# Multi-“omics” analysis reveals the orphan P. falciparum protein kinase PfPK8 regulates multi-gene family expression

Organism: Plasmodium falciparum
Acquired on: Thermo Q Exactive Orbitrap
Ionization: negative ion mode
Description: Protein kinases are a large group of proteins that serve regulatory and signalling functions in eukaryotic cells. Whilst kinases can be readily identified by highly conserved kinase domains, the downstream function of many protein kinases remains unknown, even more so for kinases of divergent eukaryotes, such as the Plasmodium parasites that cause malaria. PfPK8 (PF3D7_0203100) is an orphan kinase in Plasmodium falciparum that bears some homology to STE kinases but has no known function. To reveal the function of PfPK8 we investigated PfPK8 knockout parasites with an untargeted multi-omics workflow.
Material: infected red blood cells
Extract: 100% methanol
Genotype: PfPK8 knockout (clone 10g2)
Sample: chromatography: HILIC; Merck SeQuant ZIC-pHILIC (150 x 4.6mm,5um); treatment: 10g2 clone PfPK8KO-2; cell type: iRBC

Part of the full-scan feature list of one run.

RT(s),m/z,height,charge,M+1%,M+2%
1699,235.170,5.5e4,-,-,-
1700,227.140,4.8e5,-,-,-
1700,229.156,3.6e5,-,-,-
1700,248.973,1.7e5,-,-,-
1700,155.083,1.1e5,-,-,-
1700,112.833,5.1e4,-,-,-
1701,524.359,1.6e5,-,-,-
1701,114.990,1.3e5,-,-,-
1701,383.229,6.0e4,-,-,-
1701,160.077,5.4e4,-,-,-
1702,282.252,3.2e5,-,-,-
1702,111.020,3.2e5,-,-,-
1702,451.245,2.5e5,-,-,-
1702,451.432,1.2e5,-,-,-
1702,213.150,8.0e4,-,-,-
1703,224.166,3.7e5,-,-,-
1703,299.234,1.6e5,-,-,-
1703,264.160,1.4e5,-,-,-
1703,381.203,8.9e4,-,-,-
1703,169.376,5.8e4,-,-,-
1704,742.505,3.3e5,-,-,-
1704,497.335,2.5e5,-,-,-
1704,242.159,2.3e5,-,-,-
1704,339.229,1.4e5,-,-,-
1704,199.180,8.0e4,-,-,-
1704,455.324,7.6e4,-,-,-
1704,723.503,2.1e5,-,-,-
1704,243.196,1.8e5,-,-,-
1704,256.208,1.2e5,-,-,-
1704,114.932,6.2e4,-,-,-
1704,114.944,5.2e4,-,-,-
1705,227.239,3.5e5,-,-,-
1705,230.155,3.1e5,-,-,-
1705,255.277,2.6e5,-,-,-
1705,451.382,2.5e5,-,-,-
1705,211.145,2.1e5,-,-,-
1705,714.476,1.6e5,-,-,-
1705,212.835,1.4e5,-,-,-
1705,225.137,1.4e5,-,-,-
1705,453.305,1.2e5,-,-,-
